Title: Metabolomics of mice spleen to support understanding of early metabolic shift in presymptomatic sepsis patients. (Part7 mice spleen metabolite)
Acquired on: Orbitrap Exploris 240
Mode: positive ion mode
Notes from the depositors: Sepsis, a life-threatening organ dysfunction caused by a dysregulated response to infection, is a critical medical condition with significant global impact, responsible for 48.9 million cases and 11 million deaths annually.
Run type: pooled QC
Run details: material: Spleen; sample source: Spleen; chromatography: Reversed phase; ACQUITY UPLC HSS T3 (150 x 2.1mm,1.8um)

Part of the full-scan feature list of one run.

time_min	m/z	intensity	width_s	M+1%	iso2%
6.16	227.079	9.9e5	3	-	-
6.16	373.245	9.6e5	3	-	-
6.16	72.081	9.2e5	3	-	-
6.16	368.229	7.9e5	3	-	-
6.16	130.086	7.9e5	3	-	-
6.16	331.198	7.5e5	3	-	-
6.16	307.709	6.6e5	3	-	-
6.16	483.315	6.4e5	2	-	-
6.16	916.731	5.5e5	3	-	-
6.16	474.743	5.3e5	3	59	-
6.16	459.318	5.3e5	2	-	-
6.16	916.529	4.6e5	5	-	-
6.16	614.866	4.5e5	3	-	-
6.16	716.739	4.3e5	3	-	-
6.16	405.252	3.6e5	3	-	-
6.16	185.165	3.4e5	3	-	-
6.16	401.239	3.4e5	4	-	-
6.17	580.824	1.7e6	3	-	-
6.17	580.573	1.3e6	3	83	-
6.17	567.069	1.1e6	3	-	-
6.17	421.285	9.3e5	3	-	-
6.17	290.171	7.5e5	3	-	-
6.17	759.426	7.5e5	3	109	-
6.17	916.929	6.1e5	3	-	-
6.17	312.153	5.6e5	4	-	-
6.17	477.328	5.5e5	4	-	-
6.17	507.267	5.1e5	3	55	-
6.17	336.179	5.0e5	3	-	-
6.17	671.351	4.7e5	3	-	-
6.17	762.418	4.7e5	3	-	-
6.17	584.328	4.6e5	3	-	-
6.17	134.081	4.0e5	5	-	-
6.17	456.743	3.2e5	3	-	-
6.17	760.429	2.9e5	3	-	-
6.17	201.123	2.8e5	5	-	-
6.18	192.069	2.2e6	3	-	-
6.18	426.235	1.6e6	3	50	-
6.18	144.066	1.6e6	3	-	-
6.18	324.155	1.4e6	3	-	-
6.18	392.714	1.0e6	3	42	-
6.18	174.058	9.6e5	3	-	-
6.18	498.242	9.5e5	3	-	-
6.18	455.240	9.4e5	3	-	-
6.18	358.198	9.1e5	3	-	-
6.18	117.055	8.6e5	4	-	-
6.18	468.269	8.4e5	4	53	-
6.18	214.051	6.5e5	3	-	-
6.18	907.165	5.8e5	3	-	-
6.18	150.058	5.7e5	5	-	-
6.18	680.372	5.2e5	3	-	-
6.18	104.053	4.4e5	3	-	-
6.18	209.138	3.3e5	3	-	-
6.18	326.207	2.9e5	4	-	-
6.18	778.433	2.9e5	3	-	-
6.20	289.116	2.9e6	3	14	-
6.20	259.105	2.1e6	3	-	-
6.20	446.232	1.6e6	3	67	-
6.20	473.240	1.1e6	3	-	-
6.20	906.830	9.1e5	3	-	-
6.20	648.025	8.5e5	3	103	-
6.20	414.214	7.8e5	3	30	-
6.20	185.128	6.8e5	3	-	-
6.20	120.081	6.6e5	3	-	-
6.20	249.123	6.5e5	3	-	-
6.20	680.625	5.1e5	2	-	-
6.20	191.118	4.5e5	3	-	-
6.20	375.223	3.6e5	5	-	-
6.20	497.297	3.0e5	4	-	-
6.21	649.346	1.8e6	3	78	-
6.21	316.127	1.4e6	3	-	-
6.21	243.134	1.3e6	3	-	-
6.21	401.203	1.2e6	3	-	-
6.21	296.158	1.1e6	4	-	-
6.21	450.234	7.9e5	3	-	-
6.21	168.099	7.4e5	3	-	-
6.21	973.515	6.1e5	3	-	-
6.21	424.217	5.4e5	3	-	-
6.21	260.160	4.8e5	5	-	-
6.21	147.115	4.6e5	3	-	-
6.21	282.142	4.5e5	3	-	-
6.21	499.324	3.7e5	3	-	-
6.21	430.303	3.5e5	3	-	-
6.21	613.334	2.8e5	3	-	-
6.22	379.877	2.4e6	3	46	-
6.22	265.122	2.4e6	3	-	-
6.22	501.972	2.1e6	3	78	-
6.22	599.390	1.6e6	3	-	-
6.22	800.932	1.6e6	3	83	-
6.22	752.454	1.0e6	3	70	-
6.22	261.144	9.3e5	3	-	-
6.22	580.303	7.3e5	3	52	-
6.22	402.234	7.2e5	3	-	-
6.22	431.706	6.6e5	3	-	-
6.22	572.312	5.9e5	3	-	-
6.22	300.701	5.7e5	3	-	-
6.22	472.324	5.5e5	4	-	-
6.22	749.383	4.9e5	3	-	-
6.22	704.822	4.8e5	3	-	-
6.22	817.775	4.5e5	3	-	-
6.22	143.082	4.0e5	3	-	-
6.22	596.272	3.9e5	3	-	-
6.22	318.166	3.9e5	3	-	-
6.22	452.790	2.8e5	3	-	-
6.23	534.290	2.0e6	3	77	-
6.23	308.197	9.5e5	3	-	-
6.23	304.187	9.3e5	4	-	-
6.23	326.169	5.0e5	4	-	-
6.23	561.788	4.9e5	3	77	-
6.23	215.139	3.7e5	5	-	-
6.24	763.416	1.4e6	3	75	-
6.24	507.724	1.1e6	3	62	-
6.24	572.813	9.2e5	4	44	-
6.24	572.563	7.2e5	3	97	-
6.24	792.405	6.4e5	3	47	-
6.24	555.387	6.1e5	3	-	-
6.24	389.240	5.7e5	3	-	-
6.24	398.240	5.3e5	3	-	-
6.24	463.724	4.5e5	3	47	-
6.24	523.692	4.0e5	3	-	-
6.24	866.896	3.7e5	3	-	-
6.24	867.100	3.7e5	3	-	-
6.24	866.699	3.6e5	3	-	-
6.25	553.822	2.4e6	3	-	-
6.25	263.142	2.4e6	2	-	-
6.25	500.356	1.7e6	3	-	-
6.25	553.572	1.6e6	3	81	-
6.25	314.208	1.3e6	3	-	-
6.25	485.772	1.2e6	3	63	-
6.25	607.078	9.0e5	3	-	-
6.25	332.218	8.2e5	3	-	-
6.25	745.087	8.0e5	3	-	-
6.25	641.756	8.0e5	3	-	-
6.25	278.197	7.4e5	3	-	-
6.25	606.827	6.8e5	3	79	-
6.25	554.324	6.8e5	3	-	-
6.25	650.363	6.3e5	3	112	-
6.25	525.305	5.8e5	3	80	-
6.25	250.681	5.5e5	3	-	-
6.25	755.732	5.2e5	3	88	-
6.25	68.311	5.1e5	3	-	-
6.25	722.412	4.0e5	3	-	-
6.25	365.180	3.4e5	3	-	-
6.25	725.915	3.3e5	3	-	-
6.26	261.127	2.1e6	3	-	-
6.26	625.788	1.1e6	3	70	-
6.26	343.198	9.3e5	4	-	-
6.26	239.137	7.4e5	3	-	-
6.26	494.797	6.8e5	3	-	-
6.26	593.338	6.8e5	3	-	-
6.26	384.771	6.6e5	3	-	-
6.26	707.732	6.3e5	3	-	-
6.26	403.556	6.2e5	2	-	-
6.26	391.197	6.1e5	3	-	-
6.26	417.527	4.2e5	3	90	-
6.26	371.229	4.1e5	3	-	-
6.26	560.321	3.4e5	3	-	-
6.26	416.756	2.9e5	6	-	-
6.27	604.831	2.8e6	3	68	-
6.27	492.779	2.6e6	3	54	-
6.27	762.093	2.0e6	3	115	-
6.27	484.259	1.6e6	3	96	-
6.27	408.685	1.1e6	3	55	-
6.27	761.438	1.1e6	3	129	-
6.27	470.782	1.1e6	3	49	-
6.27	804.442	1.0e6	2	68	-
6.27	538.962	9.7e5	3	79	-
6.27	523.293	8.8e5	3	61	-
6.27	297.144	7.7e5	5	-	-
6.27	527.282	7.5e5	3	-	-
6.27	566.076	7.0e5	3	-	-
6.27	565.825	6.3e5	3	69	-
6.27	460.313	6.3e5	3	-	-
6.27	704.742	5.5e5	3	-	-
6.27	754.098	5.0e5	3	121	-
6.27	447.229	4.9e5	2	-	-
6.27	632.080	4.8e5	3	109	-
6.27	705.411	4.6e5	3	-	-
6.27	808.440	4.6e5	3	-	-
6.27	571.582	4.1e5	3	-	-
6.27	571.331	3.8e5	3	-	-
6.27	541.803	3.6e5	4	-	-
6.27	797.084	3.4e5	3	-	-
6.27	725.138	2.9e5	3	-	-
6.28	643.300	2.2e6	3	70	-
6.28	555.314	1.3e6	4	20	-
6.28	246.170	1.3e6	3	-	-
6.28	729.081	7.9e5	3	154	-
6.28	303.095	7.4e5	3	-	-
6.28	498.293	7.3e5	3	-	-
6.28	573.817	7.3e5	3	40	-
6.28	842.771	6.4e5	3	-	-
6.28	520.252	5.2e5	3	103	-
6.28	568.315	5.1e5	2	-	-
6.28	607.308	5.1e5	3	-	-
6.28	642.105	5.0e5	3	-	-
6.28	423.260	4.8e5	4	-	-
6.28	779.874	4.7e5	3	-	-
6.28	559.314	2.8e5	6	-	-
6.28	401.239	2.7e5	3	-	-
6.29	275.160	2.5e6	3	-	-
6.29	761.364	1.9e6	3	91	-
6.29	507.912	1.3e6	3	78	-
6.29	527.355	1.2e6	3	-	-
6.29	70.257	1.1e6	3	-	-
6.29	548.634	7.3e5	3	92	-
6.29	561.319	7.2e5	5	82	-
6.29	397.244	7.2e5	5	-	-
6.29	315.132	7.1e5	3	-	-
6.29	659.268	6.8e5	3	84	-
6.29	518.892	6.6e5	3	-	-
6.29	744.355	5.0e5	3	-	-
6.29	791.103	4.4e5	3	124	-
6.29	515.355	4.0e5	4	-	-
6.30	777.333	1.3e6	3	63	-
6.30	403.713	6.8e5	3	-	-
6.30	430.302	6.5e5	3	-	-
6.30	358.208	6.1e5	2	-	-
6.30	520.963	4.4e5	3	-	-
6.30	637.856	4.1e5	4	-	-
6.30	227.175	3.9e5	5	-	-
6.30	788.324	3.8e5	3	-	-
6.30	122.096	3.6e5	3	-	-
6.30	643.379	3.2e5	5	-	-
6.32	213.160	2.0e6	3	-	-
6.32	532.371	1.7e6	3	-	-
6.32	658.690	1.4e6	3	106	-
6.32	324.190	1.2e6	5	-	-
6.32	185.165	9.3e5	3	-	-
6.32	441.788	8.0e5	4	53	-
6.32	269.126	7.2e5	3	-	-
6.32	743.792	6.8e5	3	70	-
6.32	346.713	4.6e5	3	-	-
6.32	359.229	3.3e5	3	-	-
6.32	535.321	3.3e5	3	-	-
6.32	428.203	3.3e5	3	-	-
6.32	456.318	3.1e5	4	-	-
6.32	579.314	3.0e5	4	-	-
6.32	617.861	2.7e5	3	-	-
6.33	743.910	2.8e6	3	100	-
6.33	700.839	2.5e6	3	80	-
6.33	467.562	2.2e6	3	83	-
6.33	330.142	1.8e6	3	-	-
6.33	447.318	1.7e6	3	-	-
6.33	132.102	1.4e6	3	-	-
6.33	496.276	1.4e6	3	94	-
6.33	492.298	1.3e6	3	50	-
6.33	909.229	1.1e6	3	-	-
6.33	527.892	1.1e6	3	-	-
6.33	552.337	1.1e6	3	-	-
6.33	908.978	1.0e6	2	-	-
6.33	527.692	9.8e5	3	-	-
6.33	528.093	9.8e5	3	-	-
6.33	331.095	9.3e5	3	-	-
6.33	187.108	8.4e5	5	-	-
6.33	232.167	8.2e5	3	-	-
6.33	886.476	7.4e5	2	-	-
6.33	73.291	7.0e5	3	-	-
6.33	467.225	7.0e5	2	-	-
6.33	766.110	6.4e5	3	130	-
6.33	538.324	5.8e5	3	-	-
6.33	548.269	5.1e5	3	-	-
6.33	432.282	4.8e5	3	-	-
6.33	599.376	4.7e5	5	-	-
6.33	575.086	4.7e5	3	-	-
6.33	525.329	4.3e5	2	-	-
6.33	73.263	4.2e5	3	-	-
6.33	687.369	4.0e5	4	-	-
6.33	303.661	3.7e5	3	-	-
6.33	887.142	3.5e5	3	-	-
6.33	211.144	3.4e5	5	-	-
6.33	563.261	3.1e5	6	-	-
6.34	467.286	2.3e6	3	-	-
6.34	295.165	2.2e6	3	-	-
6.34	452.730	2.0e6	3	41	-
6.34	443.883	2.0e6	3	51	-
6.34	729.350	1.7e6	3	82	-
6.34	269.095	1.6e6	3	-	-
6.34	665.320	1.6e6	3	66	-
6.34	781.771	1.6e6	3	100	-
6.34	381.729	1.6e6	3	38	-
6.34	665.109	1.3e6	3	48	-
6.34	114.091	1.1e6	5	-	-
6.34	486.569	1.1e6	3	83	-
6.34	836.416	1.1e6	3	83	-
6.34	353.722	9.9e5	3	35	-
6.34	664.858	9.5e5	3	122	-
6.34	316.223	8.9e5	3	-	-
6.34	528.293	7.6e5	3	-	-
6.34	475.277	6.6e5	2	-	-
6.34	672.843	6.6e5	3	99	-
6.34	673.094	6.2e5	3	-	-
6.34	762.454	5.3e5	3	-	-
6.34	73.319	4.6e5	3	-	-
6.34	338.148	4.4e5	5	-	-
6.34	727.384	4.1e5	4	-	-
6.34	391.200	3.3e5	9	-	-
6.35	557.946	2.7e6	3	89	-
6.35	397.261	2.4e6	3	34	-
6.35	574.641	2.3e6	3	75	-
6.35	681.121	2.3e6	3	120	-
6.35	130.159	2.1e6	3	-	-
6.35	292.129	1.9e6	3	-	-
6.35	693.831	1.8e6	3	82	-
6.35	259.105	1.4e6	3	-	-
6.35	481.751	1.3e6	3	41	-
6.35	907.825	7.4e5	3	181	-
6.35	417.217	4.7e5	3	-	-
6.35	330.202	4.5e5	4	-	-
6.35	564.796	3.9e5	3	-	-
6.35	385.245	3.4e5	3	-	-
6.35	418.265	2.9e5	4	-	-
6.36	517.269	2.8e6	3	51	-
6.36	662.867	1.9e6	3	117	-
6.36	546.267	1.7e6	3	54	-
6.36	327.201	1.5e6	3	-	-
6.36	663.619	1.2e6	3	-	-
6.36	462.890	1.0e6	3	75	-
6.36	699.131	9.6e5	2	54	-
6.36	839.455	9.5e5	3	-	-
6.36	199.144	9.0e5	3	-	-
6.36	699.382	8.3e5	4	-	-
6.36	393.213	7.9e5	3	-	-
6.36	698.880	5.8e5	3	-	-
6.36	883.821	5.8e5	3	85	-
6.36	839.788	5.0e5	4	-	-
6.36	530.695	5.0e5	3	-	-
6.36	843.792	4.7e5	3	166	-
6.36	629.591	3.1e5	3	-	-
6.37	414.872	2.3e6	3	63	-
6.37	319.140	2.0e6	3	-	-
6.37	621.805	1.9e6	3	69	-
6.37	627.834	7.7e5	3	69	-
6.37	657.430	7.2e5	3	-	-
6.37	451.212	3.4e5	3	-	-
6.38	333.156	1.8e6	3	-	-
6.38	433.879	1.7e6	3	81	-
6.38	483.293	1.5e6	3	-	-
6.38	188.152	1.5e6	2	-	-
6.38	723.732	1.3e6	3	95	-
6.38	272.186	9.9e5	2	-	-
6.38	287.137	9.5e5	3	-	-
6.38	404.193	8.7e5	3	-	-
6.38	684.876	8.2e5	2	-	-
6.38	262.119	7.8e5	3	-	-
6.38	384.549	7.7e5	3	71	-
6.38	495.769	6.5e5	3	-	-
6.38	400.255	6.2e5	3	-	-
6.38	235.111	5.8e5	3	-	-
6.38	684.624	5.7e5	3	93	-
6.38	728.466	5.3e5	3	-	-
6.38	253.164	4.7e5	3	-	-
6.38	685.378	3.1e5	3	-	-
6.38	548.302	2.8e5	3	-	-
6.39	757.381	2.1e6	3	90	-
6.39	582.775	2.1e6	3	57	-
6.39	811.450	6.6e5	2	-	-
6.39	530.315	5.9e5	2	-	-
6.39	736.713	5.7e5	4	-	-
6.39	596.791	3.1e5	3	62	-
6.40	577.113	1.6e6	3	-	-
6.40	960.515	1.6e6	3	167	-
6.40	583.351	1.4e6	3	70	-
6.40	439.266	1.3e6	3	-	-
6.40	576.913	1.3e6	3	-	-
6.40	121.065	1.2e6	2	-	-
6.40	726.384	1.0e6	3	63	-
6.40	734.368	8.1e5	3	45	-
6.40	471.301	7.7e5	3	68	-
6.40	601.570	7.7e5	3	-	-
6.40	726.635	6.9e5	3	45	-
6.40	332.218	6.1e5	3	-	-
6.40	458.309	6.0e5	3	-	-
6.40	756.082	5.8e5	3	154	-
6.40	801.423	5.4e5	3	-	-
6.40	802.091	5.4e5	3	-	-
6.40	500.782	4.8e5	3	86	-
6.40	734.620	4.6e5	3	-	-
6.40	601.322	4.6e5	7	107	-
6.40	737.381	4.5e5	3	-	-
6.40	354.200	4.3e5	3	-	-
6.40	567.564	3.4e5	3	-	-
6.40	346.233	3.0e5	4	-	-
6.41	692.361	2.1e6	3	37	-
6.41	149.074	2.0e6	3	-	-
6.41	202.084	2.0e6	3	-	-
6.41	301.119	1.8e6	3	-	-
6.41	261.127	1.4e6	5	12	-
6.41	413.761	1.4e6	3	-	-
6.41	279.137	1.2e6	3	-	-
6.41	581.790	8.7e5	3	49	-
6.41	576.712	8.0e5	3	-	-
6.41	131.049	7.7e5	3	-	-
6.41	590.311	4.7e5	2	-	-
6.41	611.839	3.4e5	3	117	-
6.41	722.863	3.2e5	3	68	-
6.43	371.229	1.9e6	3	-	-
6.43	306.145	1.7e6	3	-	-
6.43	412.259	1.5e6	3	-	-
6.43	402.233	9.8e5	3	-	-
6.43	393.211	7.8e5	3	-	-
